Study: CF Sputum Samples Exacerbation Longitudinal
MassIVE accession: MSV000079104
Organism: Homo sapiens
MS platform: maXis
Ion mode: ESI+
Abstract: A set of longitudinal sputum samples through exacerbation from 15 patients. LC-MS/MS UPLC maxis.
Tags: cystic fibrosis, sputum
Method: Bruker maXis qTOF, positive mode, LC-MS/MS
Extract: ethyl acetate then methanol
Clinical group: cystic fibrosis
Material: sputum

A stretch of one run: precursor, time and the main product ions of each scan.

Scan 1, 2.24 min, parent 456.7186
x=127.0869 y=100, x=155.0847 y=48, x=295.0599 y=45, x=312.1727 y=47, x=312.8579 y=55, x=323.1784 y=53, x=323.8585 y=47, x=326.6905 y=42, x=335.1585 y=47, x=352.9277 y=46, x=355.8238 y=51, x=358.8183 y=48, x=364.7881 y=61, x=382.1817 y=53, x=391.8011 y=44, x=392.8115 y=47, x=395.8467 y=49, x=410.1864 y=44, x=417.0947 y=54, x=433.6811 y=50, x=434.2138 y=43, x=446.7295 y=49.

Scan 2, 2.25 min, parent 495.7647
x=127.0879 y=57, x=128.0915 y=17, x=138.0502 y=18, x=155.0835 y=100, x=252.1368 y=54, x=334.1500 y=17, x=349.1922 y=18, x=360.9023 y=17, x=370.2096 y=20, x=389.8745 y=24, x=390.8772 y=17, x=397.3607 y=19, x=401.3542 y=18, x=404.8621 y=34, x=418.7256 y=49, x=418.8564 y=18, x=419.2322 y=33, x=419.7322 y=18, x=425.8586 y=19, x=438.5115 y=22, x=467.2615 y=26, x=472.1776 y=25.

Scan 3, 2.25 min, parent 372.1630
x=127.0863 y=67, x=183.1605 y=41, x=194.9126 y=34, x=198.9625 y=53, x=201.9791 y=41, x=245.0858 y=33, x=250.9468 y=34, x=264.9100 y=35, x=292.0388 y=42, x=299.8378 y=38, x=299.9102 y=33, x=304.1332 y=42, x=308.9802 y=35, x=312.9381 y=38, x=320.8853 y=33, x=321.8972 y=33, x=336.8965 y=34, x=354.8885 y=100, x=355.8847 y=41, x=358.0836 y=38, x=358.6600 y=42, x=359.1350 y=34.

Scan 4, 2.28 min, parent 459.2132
x=127.0856 y=100, x=128.0908 y=25, x=270.9299 y=23, x=318.1002 y=27, x=331.9164 y=23, x=336.1743 y=28, x=339.3176 y=26, x=341.0538 y=30, x=365.1873 y=25, x=369.1572 y=26, x=370.8952 y=24, x=373.6754 y=30, x=394.1656 y=24, x=395.3954 y=24, x=400.3257 y=23, x=410.9919 y=28, x=411.8598 y=36, x=415.9898 y=24, x=434.7220 y=23, x=448.7256 y=25, x=455.2499 y=25, x=457.2075 y=24.

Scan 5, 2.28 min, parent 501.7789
x=127.0863 y=100, x=155.0780 y=41, x=177.1053 y=36, x=244.1344 y=50, x=252.1355 y=40, x=270.1704 y=37, x=300.1480 y=42, x=328.1815 y=33, x=341.1869 y=70, x=351.7249 y=34, x=375.8638 y=48, x=376.2158 y=38, x=383.4253 y=39, x=393.4389 y=33, x=396.8610 y=37, x=401.8403 y=37, x=411.1856 y=33, x=414.3029 y=33, x=414.5055 y=42, x=416.8630 y=36, x=424.7484 y=48, x=426.2489 y=41.

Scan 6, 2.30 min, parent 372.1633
x=127.0883 y=71, x=156.0927 y=39, x=268.1721 y=39, x=290.8997 y=43, x=291.8924 y=41, x=295.1078 y=55, x=297.9042 y=63, x=304.0499 y=43, x=309.2007 y=39, x=309.8554 y=40, x=311.9117 y=42, x=314.8864 y=45, x=317.7914 y=47, x=328.8416 y=44, x=329.8926 y=67, x=332.4133 y=39, x=337.8841 y=43, x=344.8500 y=40, x=352.6511 y=40, x=354.8887 y=100, x=355.8862 y=46, x=356.8833 y=49.

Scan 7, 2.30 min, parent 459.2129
x=127.0867 y=100, x=155.0823 y=70, x=227.1110 y=45, x=248.9425 y=38, x=273.0502 y=38, x=324.8514 y=43, x=341.0428 y=45, x=342.9456 y=42, x=344.1615 y=38, x=344.8759 y=38, x=370.8859 y=38, x=388.8950 y=45, x=394.2328 y=39, x=403.2219 y=40, x=405.2185 y=40, x=405.8317 y=51, x=406.8291 y=39, x=410.3668 y=43, x=444.2008 y=38, x=450.7134 y=40, x=456.7274 y=100, x=457.2261 y=64.

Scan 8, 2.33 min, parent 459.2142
x=127.0898 y=100, x=129.1038 y=32, x=155.0835 y=70, x=248.1173 y=35, x=294.8685 y=36, x=334.0481 y=35, x=353.8293 y=42, x=364.9048 y=36, x=370.1444 y=33, x=370.2975 y=31, x=370.8837 y=40, x=376.4041 y=43, x=382.1707 y=57, x=383.6811 y=34, x=383.7137 y=36, x=397.4599 y=33, x=401.0388 y=32, x=420.4424 y=38, x=429.7444 y=35, x=438.8481 y=39, x=456.7267 y=79, x=457.2251 y=93.

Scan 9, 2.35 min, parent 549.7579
x=102.0523 y=34, x=115.9565 y=35, x=155.0846 y=100, x=226.1253 y=34, x=234.1195 y=33, x=252.1378 y=44, x=376.1609 y=38, x=394.9721 y=34, x=415.4542 y=40, x=426.7462 y=47, x=430.9128 y=39, x=451.4997 y=33, x=454.9740 y=37, x=465.7559 y=34, x=467.2002 y=37, x=470.8681 y=32, x=472.7178 y=70, x=488.8288 y=39, x=507.6949 y=50, x=509.5082 y=35, x=526.6351 y=33, x=541.7471 y=36.

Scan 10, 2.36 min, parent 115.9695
x=97.9586 y=100, x=112.9566 y=57.

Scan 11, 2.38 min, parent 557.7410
x=118.9785 y=22, x=127.0878 y=26, x=366.2035 y=23, x=385.1497 y=19, x=431.1442 y=23, x=436.6953 y=20, x=449.7337 y=29, x=453.8073 y=19, x=454.8424 y=35, x=457.2309 y=25, x=464.2581 y=29, x=467.7092 y=21, x=480.4824 y=22, x=484.6970 y=20, x=493.7119 y=19, x=496.8477 y=20, x=497.2559 y=22, x=502.8412 y=32, x=510.5285 y=26, x=534.8098 y=21, x=550.7408 y=21, x=557.7404 y=100.

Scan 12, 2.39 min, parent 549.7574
x=127.0882 y=57, x=155.0841 y=100, x=244.1337 y=48, x=252.1327 y=16, x=314.8500 y=15, x=397.1663 y=16, x=411.1089 y=15, x=414.8095 y=16, x=433.5153 y=16, x=440.4672 y=17, x=442.4785 y=16, x=451.9903 y=17, x=467.6950 y=16, x=470.9804 y=17, x=472.7139 y=39, x=473.7184 y=15, x=489.4814 y=21, x=518.0023 y=18, x=521.2505 y=17, x=527.5124 y=19, x=548.2217 y=18, x=549.7614 y=30.

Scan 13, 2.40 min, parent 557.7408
x=138.0619 y=80, x=331.0721 y=70, x=339.8897 y=76, x=345.2123 y=70, x=360.9212 y=78, x=381.1684 y=85, x=388.8927 y=70, x=406.4213 y=92, x=422.9026 y=79, x=433.1425 y=72, x=436.2504 y=100, x=438.8439 y=79, x=451.8592 y=88, x=466.8475 y=80, x=470.6911 y=85, x=485.1865 y=82, x=485.6965 y=81, x=490.7050 y=74, x=507.2018 y=74, x=549.7220 y=88, x=550.2366 y=79, x=550.7654 y=91.

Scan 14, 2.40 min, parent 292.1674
x=100.0417 y=57, x=118.0014 y=44, x=127.0881 y=100, x=129.1053 y=64, x=130.0530 y=80, x=136.0749 y=66, x=155.0848 y=71, x=180.9532 y=45, x=182.0874 y=67, x=203.9184 y=44, x=211.9333 y=51, x=221.9311 y=47, x=224.9149 y=51, x=227.0755 y=44, x=233.9060 y=46, x=244.9352 y=70, x=252.9306 y=48, x=261.9138 y=47, x=269.9214 y=69, x=270.9315 y=44, x=278.9216 y=45, x=283.1860 y=67.

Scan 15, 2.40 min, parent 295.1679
x=101.9519 y=49, x=120.0809 y=51, x=123.0505 y=47, x=123.0858 y=55, x=134.9407 y=75, x=136.0747 y=87, x=143.9962 y=48, x=148.0484 y=50, x=165.0982 y=59, x=175.8944 y=53, x=195.1172 y=50, x=212.9220 y=53, x=230.9300 y=53, x=232.9243 y=68, x=239.9534 y=50, x=242.9035 y=53, x=251.9156 y=48, x=256.8961 y=51, x=260.9120 y=56, x=269.9294 y=100, x=272.8905 y=48, x=278.9009 y=65.

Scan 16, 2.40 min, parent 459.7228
x=126.0548 y=44, x=127.0875 y=60, x=128.0882 y=31, x=155.0818 y=80, x=272.1400 y=28, x=274.1563 y=29, x=307.8967 y=29, x=336.1539 y=29, x=350.1105 y=32, x=382.6758 y=33, x=394.1904 y=31, x=397.3607 y=30, x=402.8383 y=29, x=411.3430 y=30, x=425.2100 y=36, x=434.7240 y=39, x=448.2059 y=51, x=449.1937 y=31, x=456.7195 y=77, x=457.2279 y=94, x=458.2150 y=33, x=459.7263 y=100.

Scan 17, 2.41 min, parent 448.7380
x=127.0879 y=100, x=147.0767 y=19, x=155.0835 y=54, x=156.0816 y=18, x=217.0837 y=17, x=224.1068 y=14, x=244.1311 y=67, x=245.1370 y=13, x=304.2339 y=14, x=311.3847 y=13, x=331.1722 y=13, x=350.8408 y=14, x=351.8592 y=13, x=366.8702 y=17, x=376.7208 y=14, x=377.4242 y=13, x=380.1888 y=13, x=392.7721 y=15, x=420.2319 y=33, x=423.1810 y=13, x=432.7284 y=13, x=440.2292 y=17.

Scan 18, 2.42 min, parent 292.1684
x=115.0902 y=29, x=115.9630 y=25, x=127.0866 y=36, x=129.1022 y=37, x=147.0796 y=38, x=155.0828 y=100, x=165.0588 y=30, x=185.1401 y=24, x=187.1358 y=32, x=214.1060 y=24, x=216.9225 y=25, x=221.9206 y=28, x=231.9109 y=35, x=242.9066 y=29, x=243.9157 y=25, x=244.1346 y=45, x=252.1354 y=33, x=260.9200 y=45, x=263.9439 y=25, x=268.9168 y=29, x=271.7560 y=25, x=272.9351 y=30.

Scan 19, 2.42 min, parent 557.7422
x=136.0140 y=22, x=374.1179 y=23, x=377.1420 y=20, x=391.8418 y=20, x=401.3059 y=21, x=413.1735 y=20, x=418.9216 y=18, x=428.1987 y=20, x=433.4034 y=19, x=437.7856 y=23, x=450.7430 y=28, x=467.7122 y=24, x=470.7158 y=22, x=475.8302 y=21, x=493.7091 y=23, x=494.2117 y=22, x=507.7667 y=30, x=508.2691 y=20, x=534.7040 y=19, x=546.0105 y=28, x=549.7061 y=23, x=557.7476 y=100.

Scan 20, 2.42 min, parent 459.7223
x=127.0876 y=67, x=155.0851 y=23, x=156.0869 y=16, x=304.8000 y=17, x=323.6544 y=16, x=335.1673 y=20, x=356.3420 y=17, x=362.9014 y=15, x=370.4048 y=15, x=382.1700 y=19, x=388.8956 y=20, x=392.6920 y=40, x=395.6962 y=15, x=399.2831 y=15, x=403.1060 y=16, x=430.7100 y=16, x=434.2190 y=31, x=448.7105 y=35, x=456.6821 y=17, x=456.7218 y=36, x=457.2202 y=100, x=457.7296 y=50.

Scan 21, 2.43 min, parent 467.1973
x=292.9170 y=19, x=300.0826 y=19, x=331.8801 y=19, x=332.1485 y=20, x=342.8756 y=19, x=352.9070 y=23, x=356.8118 y=32, x=368.8895 y=19, x=370.8854 y=26, x=379.6584 y=24, x=388.8942 y=44, x=389.9069 y=30, x=390.0710 y=20, x=416.1035 y=21, x=436.6745 y=19, x=437.1938 y=19, x=437.6981 y=25, x=445.1829 y=21, x=447.7312 y=23, x=458.6840 y=63, x=464.7017 y=19, x=467.1932 y=100.

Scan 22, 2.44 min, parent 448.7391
x=127.0882 y=78, x=155.0822 y=100, x=156.0878 y=13, x=157.0904 y=9, x=226.1232 y=11, x=244.1306 y=19, x=251.0634 y=9, x=252.1409 y=10, x=253.1490 y=17, x=313.1572 y=11, x=323.1784 y=13, x=324.1379 y=12, x=331.1588 y=13, x=349.1886 y=11, x=354.1465 y=9, x=359.8105 y=9, x=369.8726 y=11, x=371.7001 y=11, x=420.7199 y=14, x=426.2242 y=13, x=440.2166 y=9, x=448.7387 y=31.

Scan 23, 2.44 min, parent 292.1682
x=110.9896 y=27, x=127.0876 y=74, x=129.1039 y=56, x=134.9392 y=36, x=136.0744 y=29, x=147.0767 y=45, x=155.0835 y=100, x=165.0540 y=30, x=205.9955 y=28, x=211.9072 y=25, x=226.1612 y=24, x=230.9350 y=29, x=234.9008 y=33, x=239.9349 y=26, x=240.9502 y=24, x=244.1316 y=63, x=249.0524 y=25, x=251.9124 y=41, x=265.1757 y=25, x=269.9210 y=28, x=272.8825 y=25, x=279.9334 y=27.

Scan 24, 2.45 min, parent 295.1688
x=120.0773 y=70, x=121.0869 y=54, x=123.0439 y=53, x=124.0792 y=52, x=134.9439 y=100, x=138.0619 y=45, x=140.9201 y=54, x=162.0793 y=44, x=165.9536 y=58, x=177.9008 y=48, x=183.0797 y=48, x=207.0909 y=47, x=219.9344 y=57, x=227.9185 y=48, x=232.9091 y=48, x=243.8660 y=60, x=245.9403 y=44, x=250.9373 y=48, x=260.8988 y=53, x=261.0211 y=52, x=278.9070 y=69, x=282.0351 y=50.

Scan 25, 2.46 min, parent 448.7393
x=127.0874 y=100, x=128.0874 y=15, x=129.1015 y=11, x=155.0824 y=71, x=244.1317 y=27, x=245.1374 y=13, x=252.1404 y=9, x=312.8931 y=8, x=313.8485 y=8, x=323.1679 y=10, x=327.1799 y=8, x=331.1585 y=12, x=344.0965 y=8, x=370.1367 y=9, x=371.6997 y=18, x=372.2007 y=15, x=376.8483 y=8, x=384.8334 y=8, x=420.2256 y=11, x=431.7354 y=7, x=437.2153 y=9, x=448.7395 y=31.

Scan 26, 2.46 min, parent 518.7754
x=127.0869 y=70, x=155.0819 y=100, x=252.1381 y=60, x=263.1040 y=37, x=351.1950 y=30, x=378.1746 y=34, x=410.1411 y=31, x=411.1130 y=29, x=416.4811 y=28, x=423.7379 y=35, x=425.6779 y=29, x=441.7546 y=42, x=442.4911 y=44, x=442.7423 y=30, x=444.2134 y=28, x=460.7234 y=39, x=468.2003 y=31, x=476.7538 y=52, x=477.2534 y=28, x=478.2557 y=39, x=480.4897 y=34, x=491.7633 y=50.

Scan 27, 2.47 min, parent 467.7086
x=321.7774 y=22, x=324.2275 y=21, x=343.7827 y=21, x=352.3858 y=21, x=352.8763 y=17, x=370.8898 y=22, x=380.7411 y=18, x=388.8931 y=41, x=390.8998 y=21, x=393.6610 y=18, x=396.0883 y=22, x=403.1685 y=25, x=403.6712 y=24, x=405.1555 y=20, x=428.7549 y=19, x=436.1963 y=18, x=452.2188 y=18, x=458.6880 y=100, x=459.1909 y=52, x=459.6919 y=26, x=460.2018 y=28, x=467.7088 y=77.

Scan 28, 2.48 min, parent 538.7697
x=115.0877 y=13, x=127.0904 y=27, x=147.0784 y=27, x=155.0840 y=29, x=244.1331 y=100, x=245.1361 y=23, x=252.1376 y=19, x=325.1384 y=13, x=395.4825 y=21, x=441.3908 y=13, x=443.7186 y=29, x=453.2224 y=16, x=461.7493 y=21, x=470.2033 y=15, x=477.0770 y=14, x=477.2555 y=29, x=478.7218 y=13, x=489.4978 y=13, x=498.4959 y=19, x=507.5001 y=21, x=534.2464 y=14, x=536.3251 y=13.

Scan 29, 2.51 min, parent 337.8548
x=110.0723 y=40, x=127.0873 y=88, x=129.1059 y=39, x=147.0761 y=41, x=155.0818 y=23, x=156.0865 y=24, x=166.0632 y=43, x=186.1229 y=41, x=207.1253 y=38, x=235.1231 y=100, x=239.9411 y=23, x=242.9221 y=23, x=244.1306 y=98, x=245.1305 y=31, x=253.1237 y=29, x=254.1601 y=23, x=257.1450 y=20, x=276.8897 y=19, x=279.9034 y=20, x=283.1775 y=33, x=293.1574 y=25, x=294.9098 y=33.

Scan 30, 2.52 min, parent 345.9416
x=126.0590 y=72, x=139.0951 y=63, x=143.9986 y=53, x=169.0986 y=53, x=196.1145 y=72, x=211.1097 y=57, x=245.8654 y=64, x=248.1487 y=60, x=254.1643 y=60, x=266.0871 y=57, x=269.9266 y=68, x=277.9291 y=55, x=278.9187 y=69, x=287.3458 y=62, x=290.9006 y=100, x=299.9048 y=56, x=302.1270 y=63, x=303.1681 y=54, x=303.1910 y=55, x=307.1638 y=54, x=311.6988 y=57, x=334.1609 y=64.
